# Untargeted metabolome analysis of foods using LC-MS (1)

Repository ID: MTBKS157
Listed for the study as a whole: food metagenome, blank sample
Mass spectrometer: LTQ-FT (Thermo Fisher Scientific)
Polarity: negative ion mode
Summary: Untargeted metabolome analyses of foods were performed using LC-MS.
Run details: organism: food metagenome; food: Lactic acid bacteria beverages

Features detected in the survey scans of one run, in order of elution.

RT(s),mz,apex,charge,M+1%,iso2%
794,443.141,7.2e3,-,-,-
794,809.257,6.9e3,-,-,-
794,557.094,5.3e3,-,-,-
794,364.136,4.2e3,-,-,-
797,613.807,2.1e4,-,-,-
797,571.092,2.0e4,-,-,-
797,834.113,2.0e4,-,-,-
797,913.209,1.7e4,-,-,-
797,255.072,8.6e3,-,-,-
797,734.140,8.5e3,-,-,-
797,703.126,7.2e3,-,-,-
797,619.209,6.6e3,-,-,-
797,555.118,5.5e3,-,-,-
797,387.122,5.3e3,-,-,-
797,1080.261,4.8e3,-,-,-
797,342.107,4.4e3,-,-,-
799,585.179,1.6e4,-,-,-
799,361.010,1.5e4,-,-,-
799,448.990,5.7e3,-,-,-
799,491.997,4.6e3,-,-,-
800,684.024,2.9e4,-,-,-
800,928.164,2.4e4,1,51,-
800,584.052,2.0e4,-,-,-
800,1026.142,1.5e4,-,-,-
800,191.019,9.9e3,-,-,-
800,581.088,9.8e3,-,-,-
800,944.377,9.2e3,-,-,-
800,289.937,8.8e3,-,-,-
800,893.160,8.5e3,-,-,-
802,550.038,2.4e4,1,42,-
802,789.124,1.6e4,-,-,-
802,479.115,1.6e4,-,-,-
802,641.169,1.6e4,-,-,-
802,423.994,1.6e4,-,-,-
805,568.036,1.6e4,-,-,-
805,394.568,1.3e4,-,-,-
805,816.030,1.2e4,-,-,-
805,460.332,1.1e4,-,-,-
805,830.985,9.6e3,1,68,-
805,821.231,9.5e3,-,-,-
805,748.100,9.2e3,-,-,-
805,1120.191,6.9e3,-,-,-
805,488.870,6.3e3,-,-,-
805,473.914,5.7e3,-,-,-
805,613.738,4.3e3,-,-,-
807,665.214,2.3e4,-,-,-
807,552.394,2.0e4,-,-,-
807,935.311,2.0e4,-,-,-
807,424.921,1.7e4,-,-,-
807,394.572,1.7e4,-,-,-
807,712.079,1.3e4,-,-,-
807,658.068,1.2e4,-,-,-
807,502.184,1.1e4,-,-,-
807,558.585,4.8e3,-,-,-
809,1163.339,2.7e4,1,32,-
809,613.795,2.3e4,-,-,-
809,697.079,2.1e4,-,-,-
809,789.159,1.9e4,-,-,-
809,946.103,1.7e4,-,-,-
809,411.960,1.6e4,-,-,-
809,605.156,1.2e4,-,-,-
809,978.428,1.1e4,-,-,-
809,1179.369,1.1e4,1,71,-
809,1007.453,1.1e4,-,-,-
809,866.241,1.1e4,-,-,-
809,598.011,9.0e3,-,-,-
809,550.026,8.3e3,-,-,-
809,435.951,7.9e3,-,-,-
809,607.114,7.7e3,-,-,-
809,677.178,6.7e3,-,-,-
809,1023.012,6.5e3,1,70,-
809,450.225,6.3e3,-,-,-
809,954.924,4.9e3,-,-,-
809,516.728,4.8e3,-,-,-
809,611.608,4.2e3,-,-,-
811,978.318,2.8e4,-,-,-
811,613.786,2.7e4,-,-,-
811,682.268,1.6e4,-,-,-
811,1035.510,1.5e4,-,-,-
811,931.362,1.4e4,-,-,-
811,641.205,1.2e4,-,-,-
811,1080.558,1.2e4,-,-,-
811,1049.465,1.1e4,-,-,-
811,433.963,9.9e3,-,-,-
811,1242.613,9.5e3,-,-,-
811,533.935,9.3e3,-,-,-
811,617.032,8.4e3,-,-,-
811,776.078,6.5e3,-,-,-
811,527.076,5.3e3,-,-,-
811,180.059,4.9e3,-,-,-
811,842.118,4.2e3,-,-,-
811,515.493,3.6e3,-,-,-
811,517.595,3.6e3,-,-,-
813,695.188,2.7e4,1,23,-
813,351.093,1.7e4,-,-,-
813,613.764,1.7e4,-,-,-
813,405.029,1.7e4,-,-,-
813,613.021,1.5e4,-,-,-
813,873.458,8.2e3,-,-,-
813,747.144,7.6e3,-,-,-
813,407.005,6.8e3,-,-,-
813,420.993,5.6e3,-,-,-
813,391.968,5.6e3,-,-,-
815,763.119,1.6e4,-,-,-
815,1124.537,1.3e4,-,-,-
815,1079.477,1.1e4,1,49,-
815,1121.196,6.8e3,-,-,-
815,1316.565,6.6e3,-,-,-
817,741.305,1.1e4,1,35,-
817,651.199,9.9e3,-,-,-
817,669.069,8.8e3,-,-,-
817,695.263,6.7e3,-,-,-
817,605.160,5.8e3,-,-,-
817,1149.330,5.0e3,-,-,-
817,875.251,4.9e3,-,-,-
817,879.178,3.8e3,-,-,-
817,692.224,3.8e3,-,-,-
819,267.072,7.7e3,-,-,-
819,591.209,5.0e3,-,-,-
819,537.063,4.3e3,-,-,-
821,555.118,1.4e4,-,-,-
821,962.483,1.1e4,1,47,-
821,527.102,8.2e3,-,-,-
821,928.162,7.5e3,1,82,-
821,542.057,4.8e3,-,-,-
821,609.189,3.7e3,-,-,-
823,789.251,1.2e4,1,32,-
823,587.058,5.8e3,-,-,-
826,913.209,2.4e4,1,39,15
826,789.138,1.1e4,-,-,-
826,461.151,1.1e4,1,26,-
826,617.088,7.1e3,-,-,-
826,591.177,5.9e3,-,-,-
826,513.086,5.3e3,-,-,-
826,441.034,4.7e3,-,-,-
826,440.026,3.5e3,-,-,-
828,690.499,1.6e4,-,-,-
828,613.776,1.5e4,-,-,-
828,552.402,9.9e3,-,-,-
828,424.925,8.8e3,-,-,-
828,394.575,7.5e3,-,-,-
830,417.125,2.8e4,1,16,-
830,813.191,1.5e4,1,32,-
830,771.240,1.4e4,1,36,-
830,341.103,7.9e3,-,-,-
832,471.076,2.4e4,1,13,-
832,550.171,8.4e3,-,-,-
832,475.130,4.8e3,-,-,-
832,449.382,3.6e3,-,-,-
834,455.102,7.2e3,-,-,-
834,797.218,5.8e3,-,-,-
834,221.067,4.3e3,-,-,-
837,424.932,8.1e3,-,-,-
837,308.099,8.0e3,-,-,-
837,460.342,6.3e3,-,-,-
839,378.089,1.9e4,-,-,-
839,789.130,1.1e4,-,-,-
839,844.294,6.2e3,-,-,-
839,207.051,6.2e3,-,-,-
839,519.157,5.5e3,-,-,-
839,323.098,5.1e3,-,-,-
839,470.143,4.2e3,-,-,-
841,431.130,7.4e3,-,-,-
841,879.223,6.0e3,-,-,-
841,537.107,5.8e3,-,-,-
841,857.241,5.7e3,-,-,-
841,341.113,4.8e3,-,-,-
843,553.081,1.1e4,-,-,-
843,881.254,6.8e3,-,-,-
843,359.120,6.7e3,-,-,-
843,461.047,6.7e3,-,-,-
843,781.182,4.9e3,-,-,-
843,648.272,4.7e3,-,-,-
843,554.113,4.6e3,-,-,-
843,613.819,3.6e3,-,-,-
845,895.197,1.2e4,1,28,-
845,604.246,5.8e3,-,-,-
845,803.162,5.0e3,-,-,-
845,954.919,4.8e3,-,-,-
845,1062.323,4.4e3,1,71,-
847,685.230,1.4e4,-,-,-
847,873.272,6.8e3,-,-,-
847,281.088,5.4e3,-,-,-
847,504.165,4.6e3,-,-,-
847,941.292,4.5e3,-,-,-
847,541.136,4.3e3,-,-,-
847,595.198,4.1e3,-,-,-
849,552.422,1.2e4,-,-,-
849,539.138,9.5e3,-,-,-
849,394.590,8.7e3,-,-,-
849,502.203,6.4e3,-,-,-
849,729.203,6.3e3,-,-,-
849,323.098,5.8e3,-,-,-
849,404.105,5.1e3,-,-,-
849,368.285,4.7e3,-,-,-
849,727.189,4.4e3,-,-,-
849,431.150,3.9e3,-,-,-
851,305.088,2.2e4,1,17,-
851,613.806,2.0e4,-,-,-
851,557.094,7.3e3,-,-,-
851,516.105,7.3e3,-,-,-
851,215.033,5.5e3,-,-,-
854,503.162,2.0e4,-,-,-
854,789.188,1.3e4,-,-,-
854,552.429,1.2e4,-,-,-
854,394.595,8.4e3,-,-,-
854,424.948,7.8e3,-,-,-
854,777.304,6.8e3,1,62,-
854,974.320,4.3e3,-,-,-
854,221.067,3.9e3,-,-,-
856,690.535,2.0e4,-,-,-
856,1161.276,1.6e4,-,-,-
856,732.208,1.5e4,2,55,-
856,738.142,1.0e4,-,-,-
856,897.234,1.0e4,1,42,-
856,530.173,8.3e3,-,-,-
856,920.696,7.8e3,-,-,-
856,869.219,6.9e3,-,-,-
856,488.162,6.8e3,-,-,-
856,269.084,5.5e3,-,-,-
856,435.189,5.2e3,-,-,-
856,531.066,4.7e3,-,-,-
856,520.969,4.3e3,-,-,-
856,475.131,4.1e3,-,-,-
856,531.204,3.6e3,-,-,-
856,368.289,3.5e3,-,-,-
858,484.052,1.8e4,-,-,-
858,431.131,1.5e4,-,-,-
858,394.599,8.2e3,-,-,-
858,734.141,7.9e3,-,-,-
858,1245.390,6.6e3,-,-,-
858,460.363,6.1e3,-,-,-
858,898.189,4.4e3,-,-,-
858,1255.328,3.9e3,-,-,-
858,806.197,3.9e3,-,-,-
858,413.130,3.6e3,-,-,-
858,368.294,3.5e3,-,-,-
860,935.310,1.5e4,-,-,-
860,943.255,9.3e3,-,-,-
860,424.952,8.7e3,-,-,-
860,1104.829,6.8e3,-,-,-
860,460.352,6.5e3,-,-,-
860,572.089,5.4e3,-,-,-
860,759.241,5.4e3,-,-,-
860,847.189,4.8e3,-,-,-
860,321.999,4.5e3,-,-,-
860,819.161,4.5e3,-,-,-
860,473.151,3.8e3,-,-,-
860,558.586,3.7e3,-,-,-
860,650.215,3.7e3,-,-,-
860,561.151,3.5e3,-,-,-
862,1025.342,1.4e4,1,38,-
862,543.155,1.2e4,-,-,-
862,834.114,1.2e4,1,67,-
862,845.278,8.8e3,-,-,-
862,441.090,8.4e3,-,-,-
862,424.941,8.2e3,-,-,-
862,602.142,6.3e3,-,-,-
862,1121.357,5.8e3,2,125,-
862,325.114,4.7e3,-,-,-
862,587.058,3.8e3,-,-,-
862,1163.283,3.7e3,-,-,-
864,1074.330,1.4e4,2,117,-
864,485.060,1.2e4,-,-,-
864,755.246,9.3e3,1,37,-
864,1381.068,8.6e3,-,-,-
864,394.604,8.6e3,-,-,-
864,575.094,7.6e3,-,-,-
864,806.700,3.8e3,-,-,-
864,930.229,3.8e3,-,-,-
864,491.997,3.7e3,-,-,-
867,857.219,2.3e4,1,30,-
867,903.269,2.0e4,2,75,-
867,251.077,1.6e4,-,-,-
867,789.170,1.3e4,-,-,-
867,461.151,9.5e3,-,-,-
867,688.244,8.1e3,-,-,-
867,412.031,6.5e3,-,-,-
867,567.074,6.0e3,-,-,-
867,311.098,5.5e3,-,-,-
867,1071.348,5.0e3,-,-,-
867,379.090,3.8e3,-,-,-
868,601.139,2.4e4,-,-,-
868,1123.319,1.7e4,1,48,-
868,901.246,1.4e4,-,-,-
868,936.313,6.5e3,-,-,-
868,431.152,5.1e3,-,-,-
868,586.284,5.0e3,-,-,-
868,827.176,5.0e3,-,-,-
868,917.299,4.2e3,-,-,-
868,977.258,4.2e3,-,-,-
870,277.033,7.7e3,-,-,-
870,1049.300,5.5e3,1,64,-
870,565.137,3.7e3,-,-,-
872,297.083,7.4e3,-,-,-
872,1145.303,6.4e3,-,-,-
872,1115.374,4.9e3,1,65,-
872,448.541,3.6e3,-,-,-
874,523.047,8.9e3,-,-,-
874,434.148,6.9e3,-,-,-
874,649.151,5.2e3,-,-,-
874,642.165,4.0e3,-,-,-
877,613.815,1.6e4,-,-,-
877,707.183,1.0e4,-,-,-
877,433.149,1.0e4,-,-,-
877,552.433,9.8e3,-,-,-
877,613.838,7.5e3,-,-,-
877,1162.281,6.4e3,-,-,-
877,502.212,5.6e3,-,-,-
877,487.130,5.6e3,-,-,-
877,909.191,3.9e3,-,-,-
879,1245.891,5.9e3,-,-,-
879,505.073,4.3e3,-,-,-
879,1118.883,4.2e3,-,-,-
881,865.164,5.7e3,-,-,-
881,892.287,5.2e3,-,-,-
881,776.264,5.0e3,-,-,-
881,781.182,4.2e3,-,-,-
884,1079.353,1.8e4,1,43,19
884,1380.999,8.1e3,-,-,-
884,920.683,6.2e3,-,-,-
884,887.247,4.0e3,-,-,-
884,1140.335,3.5e3,-,-,-
886,690.521,1.7e4,-,-,-
886,789.163,1.2e4,-,-,-
886,1104.813,6.0e3,-,-,-
886,944.259,3.7e3,-,-,-
888,561.187,1.5e4,-,-,-
888,552.422,1.1e4,-,-,-
888,424.942,9.3e3,-,-,-
888,394.590,9.1e3,-,-,-
888,460.357,7.4e3,-,-,-
888,902.299,6.2e3,-,-,-
890,472.204,8.5e3,-,-,-
892,613.787,1.3e4,-,-,-
892,989.321,8.0e3,-,-,-
892,218.067,6.5e3,-,-,-
892,394.581,5.7e3,-,-,-
892,805.160,4.5e3,-,-,-
892,525.110,4.4e3,-,-,-
892,686.234,4.1e3,-,-,-
892,395.120,3.9e3,-,-,-
892,561.128,3.7e3,-,-,-
894,552.412,9.8e3,-,-,-
894,789.147,9.3e3,-,-,-
894,814.320,7.8e3,-,-,-
894,521.172,5.2e3,-,-,-
896,891.283,1.3e4,-,-,-
896,499.128,1.1e4,-,-,-
896,598.139,4.5e3,-,-,-
896,940.256,4.4e3,-,-,-
896,1110.394,3.8e3,-,-,-
896,1025.297,3.6e3,1,62,-
898,394.582,8.5e3,-,-,-
898,841.244,6.9e3,-,-,-
898,502.192,5.3e3,-,-,-
898,215.033,4.0e3,-,-,-
898,368.274,3.7e3,-,-,-
900,1035.326,2.0e4,1,42,-
900,545.130,7.7e3,1,42,-
900,763.192,5.9e3,-,-,-
900,440.080,5.7e3,-,-,-
900,1104.776,5.2e3,-,-,-
903,267.072,6.3e3,-,-,-
903,218.067,6.1e3,-,-,-
903,651.183,5.6e3,2,68,-
903,644.217,5.5e3,-,-,-
903,1063.317,3.7e3,-,-,-
905,957.133,3.7e3,-,-,-
907,613.798,1.7e4,-,-,-
907,424.941,9.2e3,-,-,-
907,1381.005,8.2e3,-,-,-
907,539.139,8.2e3,-,-,-
907,502.201,6.5e3,-,-,-
907,460.352,6.3e3,-,-,-
907,263.077,3.5e3,-,-,-
910,605.125,1.0e4,-,-,-
912,729.203,5.7e3,-,-,-
912,990.326,3.8e3,-,-,-
914,387.107,3.8e3,-,-,-
916,215.033,5.3e3,-,-,-
916,719.178,3.7e3,-,-,-
918,690.490,1.2e4,-,-,-
918,552.400,8.0e3,-,-,-
918,221.067,3.9e3,-,-,-
920,723.203,3.5e3,-,-,-
922,904.271,6.8e3,-,-,-
922,613.829,5.5e3,-,-,-
926,424.929,6.0e3,-,-,-
926,460.336,5.2e3,-,-,-
926,1249.352,3.9e3,-,-,-
929,690.526,1.6e4,-,-,-
929,429.125,1.0e4,-,-,-
929,1381.034,9.4e3,-,-,-
929,424.946,7.3e3,-,-,-
929,1187.351,3.7e3,-,-,-
931,613.792,1.3e4,-,-,-
931,920.682,5.8e3,-,-,-
933,1241.407,1.0e4,1,50,-
933,874.304,4.4e3,-,-,-
